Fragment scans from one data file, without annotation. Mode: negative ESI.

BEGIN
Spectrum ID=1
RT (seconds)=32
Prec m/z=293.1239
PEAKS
61.0484	74
87.9236	100
124.1408	76
146.1548	92
170.1851	92
277.8835	86
END

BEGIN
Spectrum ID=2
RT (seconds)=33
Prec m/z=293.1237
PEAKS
58.7879	53
66.5337	54
67.1893	58
77.3679	52
91.4192	68
97.1060	60
119.2472	61
214.9099	64
215.1607	65
221.2980	100
END

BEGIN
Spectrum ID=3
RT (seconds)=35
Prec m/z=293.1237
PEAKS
51.1615	81
51.5061	71
58.7373	76
60.3119	70
75.6497	80
93.6618	85
156.8944	79
184.5345	89
221.2841	100
231.6497	97
END

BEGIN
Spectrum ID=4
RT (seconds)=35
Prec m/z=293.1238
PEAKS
55.1208	56
78.8517	56
90.4125	69
93.5741	62
103.7868	65
115.7343	68
129.8839	72
221.2940	100
226.1903	74
266.7500	73
END

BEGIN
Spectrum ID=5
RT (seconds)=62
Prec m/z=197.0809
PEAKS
65.0383	100
69.0334	37
71.0490	30
81.0333	51
83.0489	38
95.0125	34
97.0281	16
106.0407	17
108.0203	58
109.0278	27
125.0233	29
135.0802	83
151.0757	42
162.8382	43
END

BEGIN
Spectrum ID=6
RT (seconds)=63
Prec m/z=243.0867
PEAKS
50.9043	7
71.0490	14
81.0334	26
81.0803	6
83.0488	10
115.1192	7
115.1301	6
125.0235	31
125.0962	33
135.0806	78
146.9600	100
151.0748	55
153.0913	11
174.9547	10
END

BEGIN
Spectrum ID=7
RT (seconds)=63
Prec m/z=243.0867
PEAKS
64.9278	6
78.0642	6
81.0329	25
125.0228	34
125.0955	13
135.0801	58
137.0590	9
146.9596	100
151.0753	42
153.0909	35
174.9545	67
179.0704	13
219.8257	12
END

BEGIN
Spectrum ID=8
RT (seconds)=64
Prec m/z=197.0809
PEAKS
61.9871	15
71.0490	12
81.0331	60
83.0488	15
103.9189	8
125.0231	38
125.0957	45
135.0802	100
136.0162	8
151.0750	95
152.8930	16
153.0902	10
162.8379	13
179.0713	9
END

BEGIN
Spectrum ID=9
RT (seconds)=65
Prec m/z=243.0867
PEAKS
66.9350	7
81.0333	9
125.0233	8
125.0956	10
135.0801	28
146.9598	100
151.0749	35
153.0903	21
167.0399	5
174.9552	73
179.0701	8
184.9529	6
219.8231	11
END

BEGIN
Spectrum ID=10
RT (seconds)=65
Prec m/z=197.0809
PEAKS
54.9846	13
61.9871	25
81.0332	64
103.9184	15
123.9008	16
125.0232	22
135.0797	100
151.0755	87
152.8929	23
162.8375	52
END

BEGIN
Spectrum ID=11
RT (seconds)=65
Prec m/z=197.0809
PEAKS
61.9869	100
78.9579	16
88.8905	16
103.9183	20
155.0925	18
162.8376	87
178.1351	21
END

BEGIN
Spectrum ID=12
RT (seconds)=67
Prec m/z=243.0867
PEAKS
54.8878	4
74.6877	5
111.2098	4
111.2354	4
146.9598	100
174.9543	29
183.1697	4
221.3031	6
END
